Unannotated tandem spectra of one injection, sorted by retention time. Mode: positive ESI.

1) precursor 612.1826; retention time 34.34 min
Mz: [595.5576, 594.8331, 593.5134, 579.2285, 573.4479, 566.8061, 554.5410, 553.4873, 551.9639, 530.5905, 507.4335, 475.4493, 435.2521, 416.1061, 373.1781, 371.1743, 357.0864, 356.0734, 355.1197, 297.0573, 286.0537, 282.9947, 282.0738, 281.1631, 269.0569, 266.7816, 223.0698, 221.0637]
intensity: [0.06, 0.12, 0.04, 0.09, 0.01, 0.01, 0.02, 0.01, 0.03, 0.01, 0.01, 0.02, 0.01, 0.02, 0.07, 0.06, 1.00, 0.31, 0.56, 0.01, 0.01, 0.03, 0.02, 0.03, 0.01, 0.01, 0.03, 0.05]

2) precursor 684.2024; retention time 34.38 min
Mz: [635.7531, 489.0571, 475.0033, 429.0880, 418.9945, 415.0372, 400.9843, 359.0284, 355.0701, 341.0175, 324.9841, 299.0619, 295.1029, 285.0096, 281.0510, 280.2270, 267.0617, 266.9993, 239.0950, 227.9997, 225.0431, 223.0640, 221.0843, 209.0123, 207.0326, 167.0553, 149.0448, 147.0655]
intensity: [0.01, 0.02, 0.07, 0.42, 0.04, 0.02, 0.16, 0.73, 0.68, 1.00, 0.02, 0.12, 0.02, 0.16, 0.16, 0.01, 0.01, 0.09, 0.13, 0.01, 0.26, 0.06, 0.42, 0.02, 0.07, 0.04, 0.25, 0.08]

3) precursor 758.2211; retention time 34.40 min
Mz: [755.2297, 475.0002, 460.9513, 429.0885, 415.0370, 400.9881, 398.9861, 398.1031, 367.0828, 359.0287, 355.0699, 344.9764, 341.0179, 326.9651, 299.0616, 285.0085, 281.0512, 266.9986, 239.0955, 225.0430, 221.0844, 207.0313, 186.1838, 184.0734, 174.0337, 167.0555, 149.0448, 147.0657]
intensity: [0.03, 0.07, 0.03, 0.15, 0.51, 0.04, 0.03, 0.03, 0.03, 0.52, 0.45, 0.14, 0.66, 0.13, 0.81, 0.11, 1.00, 0.08, 0.16, 0.24, 0.47, 0.05, 0.03, 0.84, 0.03, 0.06, 0.58, 0.17]

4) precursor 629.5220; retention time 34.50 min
Mz: [629.5229, 614.4995, 557.4777, 556.4699, 555.4617, 543.4617, 517.3978, 500.4060, 487.3993, 475.4000, 461.3349, 444.3438, 431.3370, 388.2823, 364.2819, 363.2745]
intensity: [1.00, 0.02, 0.01, 0.01, 0.01, 0.08, 0.37, 0.01, 0.03, 0.07, 0.03, 0.01, 0.19, 0.01, 0.01, 0.02]

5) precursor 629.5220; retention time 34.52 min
Mz: [614.6140, 599.6451, 573.5446, 543.5798, 517.5054, 500.5110, 487.5103, 476.5682, 475.5162, 461.4081, 431.4214, 364.3557]
intensity: [0.01, 0.02, 0.01, 0.14, 1.00, 0.01, 0.07, 0.01, 0.05, 0.05, 0.20, 0.03]

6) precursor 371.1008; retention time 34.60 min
Mz: [355.9111, 355.0815, 353.2995, 352.3941, 329.0560, 310.9466, 295.0367, 286.9689, 259.1412, 241.1595, 216.2372, 195.1806, 146.9690, 128.9501, 111.0929]
intensity: [0.01, 1.00, 0.13, 0.07, 0.06, 0.03, 0.02, 0.01, 0.14, 0.04, 0.01, 0.02, 0.05, 0.06, 0.01]

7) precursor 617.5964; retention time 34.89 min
Mz: [609.4272, 608.6946, 600.6503, 599.5751, 585.6936, 582.5286, 573.1194, 559.4617, 558.3638, 557.5648, 554.5267, 547.4057, 539.6326, 533.4684, 532.6714, 531.6860, 524.5789, 519.6917, 506.3593, 489.2844, 423.3766, 335.3965, 334.4142, 316.2205, 291.2398, 255.2105, 203.0889, 173.0885]
intensity: [0.28, 0.10, 0.34, 1.00, 0.12, 0.07, 0.13, 0.62, 0.23, 0.17, 0.10, 0.10, 0.08, 0.18, 0.32, 0.10, 0.09, 0.08, 0.11, 0.08, 0.07, 0.25, 0.28, 0.12, 0.09, 0.08, 0.08, 0.09]

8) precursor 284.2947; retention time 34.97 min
Mz: [284.2974, 268.1778, 267.2311, 266.2794, 249.2474, 248.2928, 247.3074, 242.2583, 228.2566, 223.0275, 214.2376, 213.1994, 207.0521, 200.1870, 199.1965, 186.1966, 178.1744, 171.1727, 158.1498, 157.1763, 151.1463, 150.0553, 144.1168, 143.1623, 137.1234, 135.1369, 125.0252, 97.0697]
intensity: [1.00, 0.01, 0.60, 0.07, 0.31, 0.02, 0.02, 0.01, 0.02, 0.01, 0.01, 0.02, 0.01, 0.01, 0.01, 0.01, 0.01, 0.01, 0.01, 0.01, 0.02, 0.01, 0.02, 0.01, 0.01, 0.01, 0.01, 0.01]

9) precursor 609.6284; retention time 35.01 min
Mz: [489.0554, 418.9945, 415.0366, 400.9839, 355.0698, 344.9751, 326.9663, 312.3254, 299.0616, 285.0092, 281.0510, 266.9988, 239.0947, 221.0843, 184.0738, 167.0561, 149.0448, 147.0658]
intensity: [0.03, 0.04, 0.12, 0.10, 1.00, 0.01, 0.01, 0.05, 0.11, 0.10, 0.14, 0.05, 0.07, 0.23, 0.03, 0.01, 0.09, 0.02]

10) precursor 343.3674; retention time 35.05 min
Mz: [233.9565, 216.1797, 200.9846, 136.8263, 124.1086, 108.0178, 91.9437]
intensity: [0.73, 0.84, 0.76, 0.63, 0.72, 1.00, 0.69]

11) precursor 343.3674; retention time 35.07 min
Mz: [326.3332, 325.3794, 311.3407, 302.1628, 301.3422, 300.1030, 299.2903, 297.2599, 296.3360, 285.0972, 283.2722, 271.2166, 270.1541, 269.2294, 261.3227, 255.1908, 243.3049, 240.2742, 232.2808, 231.2569, 221.2298, 207.0357, 185.0599, 181.0208, 171.0605, 170.1728, 138.1060, 128.8851]
intensity: [0.42, 1.00, 0.07, 0.06, 0.04, 0.10, 0.04, 0.07, 0.09, 0.08, 0.15, 0.09, 0.11, 0.12, 0.05, 0.12, 0.23, 0.13, 0.06, 0.05, 0.05, 0.05, 0.13, 0.07, 0.04, 0.05, 0.06, 0.09]

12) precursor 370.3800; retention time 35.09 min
Mz: [355.0845, 353.3868, 352.3550, 335.3792, 334.3694, 329.1044, 327.0056, 326.1835, 325.2950, 323.3326, 317.2222, 311.0907, 310.2292, 309.3683, 307.2018, 295.1244, 288.3427, 284.8939, 283.1078, 282.1004, 204.1402, 201.9329, 195.1133, 190.1195, 124.0618, 111.0440, 107.9745, 97.0477]
intensity: [0.37, 0.15, 1.00, 0.05, 0.05, 0.12, 0.01, 0.01, 0.02, 0.03, 0.01, 0.03, 0.04, 0.02, 0.01, 0.02, 0.02, 0.01, 0.03, 0.02, 0.01, 0.02, 0.03, 0.01, 0.02, 0.02, 0.01, 0.02]

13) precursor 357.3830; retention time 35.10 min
Mz: [340.3290, 339.3488, 332.2963, 287.0071, 268.9972, 240.2711, 231.1789, 227.8997, 213.2410, 212.2378, 185.2103, 184.2064, 164.1816, 128.9533, 116.0768, 104.9524]
intensity: [0.45, 0.38, 0.15, 1.00, 0.60, 0.22, 0.18, 0.17, 0.40, 0.59, 0.28, 0.48, 0.15, 0.26, 0.17, 0.16]

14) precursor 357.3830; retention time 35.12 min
Mz: [354.1672, 341.9836, 340.3537, 339.3559, 330.1554, 314.0872, 313.2115, 311.3280, 302.3239, 301.3444, 287.2430, 286.1570, 275.3342, 271.1956, 269.1241, 255.0768, 245.1557, 213.2069, 205.1523, 185.1942, 182.9957, 175.0159, 166.0081, 162.0210, 161.0630, 152.1482, 128.9520, 115.0536]
intensity: [0.04, 0.07, 0.74, 1.00, 0.09, 0.03, 0.03, 0.10, 0.05, 0.20, 0.05, 0.03, 0.10, 0.07, 0.24, 0.06, 0.11, 0.10, 0.05, 0.04, 0.04, 0.03, 0.05, 0.07, 0.03, 0.05, 0.05, 0.04]

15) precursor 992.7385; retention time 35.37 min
Mz: [975.8328, 939.8045, 921.8038, 903.9393, 829.7497, 811.7393, 809.7913, 791.7805, 663.6459, 645.5380, 643.6216, 627.5891, 609.6189, 553.5247, 543.5508, 535.4879, 533.5114, 517.5297, 515.5000, 507.4832, 489.3880, 425.2585, 423.4511, 369.3214, 351.2474, 333.2256, 295.1832, 277.1492]
intensity: [0.18, 0.14, 0.11, 0.12, 0.11, 0.16, 0.16, 0.09, 0.24, 1.00, 0.10, 0.87, 0.10, 0.25, 0.14, 0.27, 0.15, 0.25, 0.32, 0.14, 0.15, 0.08, 0.08, 0.15, 0.31, 0.19, 0.69, 0.45]

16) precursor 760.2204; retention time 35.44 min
Mz: [743.6298, 742.8896, 741.5456, 717.8652, 715.7382, 701.4680, 700.5576, 505.2681, 504.1932, 503.1512, 431.1104, 430.1386, 429.2656, 417.0295, 415.1665, 359.1644, 357.1419, 356.1406, 355.1496, 343.1000, 341.0052, 301.0579, 300.2120, 299.1412, 283.0833, 282.0541, 281.0255, 183.9808]
intensity: [0.07, 0.22, 0.03, 0.03, 0.03, 0.03, 0.03, 0.48, 0.20, 0.19, 0.25, 0.11, 0.11, 0.04, 0.04, 0.03, 0.05, 0.04, 0.10, 0.07, 0.06, 0.06, 0.04, 0.08, 0.23, 0.15, 0.31, 1.00]

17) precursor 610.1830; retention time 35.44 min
Mz: [490.0581, 419.9946, 418.9908, 416.0368, 415.0349, 401.9849, 400.9846, 399.8778, 356.0705, 355.0702, 345.9757, 327.9632, 300.0614, 299.0619, 286.0101, 285.0093, 282.0515, 281.0521, 267.9998, 266.9988, 240.0947, 239.0944, 225.0453, 222.0852, 221.0844, 149.0449, 147.0657, 128.9537]
intensity: [0.04, 0.05, 0.05, 0.11, 0.05, 0.24, 0.09, 0.03, 1.00, 0.75, 0.05, 0.04, 0.14, 0.13, 0.22, 0.25, 0.20, 0.19, 0.08, 0.15, 0.06, 0.12, 0.04, 0.17, 0.38, 0.26, 0.07, 0.05]

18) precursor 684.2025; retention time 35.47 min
Mz: [489.0554, 475.0027, 429.0882, 418.9944, 415.0363, 412.4753, 400.9846, 359.0284, 357.2702, 355.0700, 348.2982, 341.0175, 324.9856, 299.0616, 295.1034, 285.0096, 281.0513, 266.9994, 256.0661, 239.0948, 225.0429, 223.0640, 221.0843, 207.0320, 204.2083, 167.0563, 149.0449, 147.0656]
intensity: [0.02, 0.06, 0.39, 0.05, 0.03, 0.01, 0.17, 0.75, 0.01, 0.67, 0.01, 1.00, 0.03, 0.13, 0.03, 0.20, 0.18, 0.09, 0.01, 0.14, 0.29, 0.07, 0.48, 0.07, 0.01, 0.02, 0.29, 0.08]

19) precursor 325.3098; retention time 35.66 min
Mz: [325.3076, 307.2969, 271.2629, 253.2526, 251.2355, 235.2426, 233.2268, 187.1705, 181.1591, 177.1626, 167.1429, 163.1476, 153.1272, 151.1481, 149.1321, 139.1116, 137.1323, 135.1171, 125.1324, 125.0962, 123.1168, 121.1012, 117.0917, 111.1166, 109.1010, 103.0753, 97.1008, 95.0852]
intensity: [1.00, 0.01, 0.93, 0.17, 0.03, 0.03, 0.02, 0.01, 0.01, 0.01, 0.01, 0.02, 0.02, 0.02, 0.02, 0.02, 0.04, 0.02, 0.01, 0.02, 0.07, 0.02, 0.02, 0.03, 0.10, 0.02, 0.09, 0.12]

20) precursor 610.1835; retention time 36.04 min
Mz: [489.0580, 418.9943, 415.0361, 400.9844, 355.0697, 344.9753, 326.9666, 299.0617, 285.0095, 281.0510, 266.9987, 239.0949, 225.0424, 221.0843, 184.0728, 167.0552, 149.0447, 147.0653]
intensity: [0.02, 0.04, 0.11, 0.14, 1.00, 0.03, 0.03, 0.14, 0.20, 0.21, 0.11, 0.08, 0.02, 0.30, 0.01, 0.02, 0.13, 0.03]

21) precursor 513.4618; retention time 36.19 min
Mz: [458.2816, 402.2188, 387.2969, 375.4305, 375.3627, 326.1883, 317.6668, 218.1249, 167.8087, 128.9536, 119.9487]
intensity: [1.00, 0.52, 0.06, 0.06, 0.05, 0.06, 0.06, 0.06, 0.06, 0.10, 0.05]

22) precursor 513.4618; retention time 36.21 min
Mz: [505.4936, 496.5486, 495.4394, 484.4164, 468.5613, 458.3424, 457.1106, 455.3976, 453.3041, 429.1147, 423.4071, 402.3069, 401.2586, 397.3921, 371.3881, 341.1783, 339.2285, 325.2323, 243.0820, 230.2852]
intensity: [0.04, 0.07, 0.10, 0.01, 0.04, 1.00, 0.05, 0.05, 0.02, 0.02, 0.02, 0.16, 0.01, 0.01, 0.02, 0.01, 0.01, 0.01, 0.01, 0.01]

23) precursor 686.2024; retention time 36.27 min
Mz: [431.0860, 430.0901, 429.0883, 402.9833, 401.9884, 361.0256, 360.0297, 359.0287, 357.0674, 356.0709, 355.0692, 343.0156, 342.0178, 341.0174, 299.0620, 285.0087, 283.0457, 281.0500, 239.0957, 225.0431, 223.0789, 222.0853, 221.0842, 207.0326, 184.0725, 155.0096, 149.0449, 147.0657]
intensity: [0.51, 0.16, 0.22, 0.22, 0.11, 0.74, 0.44, 0.68, 0.67, 0.34, 0.60, 1.00, 0.59, 0.90, 0.14, 0.22, 0.12, 0.16, 0.21, 0.42, 0.19, 0.16, 0.65, 0.12, 0.10, 0.13, 0.44, 0.14]

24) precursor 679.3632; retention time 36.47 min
Mz: [662.6127, 661.6597, 635.5191, 634.1551, 630.5839, 626.8083, 623.4468, 621.4280, 619.5551, 605.6004, 603.4879, 594.8642, 594.2249, 591.3368, 577.6327, 567.3274, 543.4154, 534.4147, 521.5874, 494.0167, 491.4513, 421.5073, 358.2336, 353.1141, 323.3085, 291.0841, 274.2666, 184.0344]
intensity: [1.00, 0.51, 0.11, 0.20, 0.11, 0.29, 0.26, 0.26, 0.35, 0.17, 0.20, 0.10, 0.34, 0.12, 0.10, 0.10, 0.11, 0.10, 0.12, 0.17, 0.15, 0.11, 0.10, 0.30, 0.09, 0.19, 0.12, 0.11]

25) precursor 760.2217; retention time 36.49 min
Mz: [743.5117, 742.7234, 741.7011, 701.5684, 700.5112, 699.5167, 675.2115, 519.2003, 505.1509, 504.1572, 503.1498, 431.1409, 430.2545, 429.2156, 417.0203, 357.1213, 356.0822, 355.1509, 343.0430, 341.0659, 301.1589, 300.0762, 299.0124, 283.0914, 282.0184, 281.0197, 221.0596, 183.9603]
intensity: [0.08, 0.10, 0.03, 0.07, 0.33, 0.03, 0.04, 0.03, 0.48, 0.17, 0.15, 0.15, 0.08, 0.10, 0.03, 0.05, 0.04, 0.07, 0.03, 0.06, 0.04, 0.04, 0.08, 0.22, 0.16, 0.30, 0.05, 1.00]

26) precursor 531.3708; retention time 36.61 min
Mz: [514.5453, 513.4089, 509.5907, 503.6802, 496.4460, 495.8350, 488.4296, 487.4341, 475.3673, 473.3069, 471.9669, 470.9241, 467.8140, 459.4982, 446.3949, 440.4409, 433.4666, 430.3683, 384.4297, 383.2717, 357.2968, 351.2297, 310.9616, 295.3521, 285.1024, 283.1603, 202.0731, 195.2508]
intensity: [0.52, 1.00, 0.05, 0.05, 0.10, 0.06, 0.34, 0.10, 0.14, 0.14, 0.09, 0.24, 0.06, 0.12, 0.07, 0.04, 0.12, 0.05, 0.06, 0.05, 0.06, 0.10, 0.05, 0.06, 0.08, 0.11, 0.04, 0.07]

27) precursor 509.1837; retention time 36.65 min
Mz: [453.2228, 397.1605, 297.1797, 279.1556, 241.1002, 223.0737]
intensity: [1.00, 0.05, 0.02, 0.09, 0.01, 0.13]

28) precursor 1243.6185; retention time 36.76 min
Mz: [1226.2604, 1139.4443, 1103.1071, 1070.0286, 951.2675, 901.3640, 886.7269, 799.6705, 623.4754, 622.4037, 621.4177, 566.3915, 510.3464, 509.2268, 453.5164, 434.2869, 433.2665, 323.0067, 322.0300, 280.0247]
intensity: [0.01, 0.02, 0.02, 0.02, 0.03, 0.02, 0.03, 0.01, 0.74, 1.00, 0.81, 0.06, 0.02, 0.02, 0.03, 0.02, 0.02, 0.01, 0.01, 0.01]

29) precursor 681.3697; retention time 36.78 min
Mz: [663.6642, 662.8265, 652.5581, 645.6946, 622.5219, 621.4424, 620.7749, 604.6302, 596.8384, 579.6086, 574.5646, 555.4553, 441.4362, 436.9591, 429.4148, 423.3764, 404.3625, 295.1275, 273.8166, 263.1937, 189.1539, 184.9813, 183.9758]
intensity: [0.03, 0.04, 0.01, 0.02, 0.33, 1.00, 0.06, 0.01, 0.03, 0.02, 0.02, 0.01, 0.03, 0.01, 0.01, 0.01, 0.01, 0.01, 0.04, 0.02, 0.01, 0.01, 0.13]

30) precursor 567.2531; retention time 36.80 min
Mz: [549.5652, 511.2715, 510.2841, 509.3977, 455.2604, 454.1845, 378.2209, 337.1953, 336.1994, 335.1829, 281.1133, 280.1876, 279.0479, 273.2710, 272.1929, 271.2430, 243.2481, 242.2225, 241.1711, 217.1353, 216.1174, 215.2111]
intensity: [0.01, 1.00, 0.28, 0.03, 0.04, 0.03, 0.01, 0.07, 0.07, 0.05, 0.02, 0.02, 0.02, 0.04, 0.04, 0.03, 0.02, 0.02, 0.01, 0.01, 0.02, 0.02]

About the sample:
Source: Homo sapiens
Mass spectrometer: LTQ Orbitrap Velos
This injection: time: 12 hours; treatment: MERS-CoV delta16 mutant infection; material: Calu-3 2B4 cells; method: lipidomics, positive mode
Project: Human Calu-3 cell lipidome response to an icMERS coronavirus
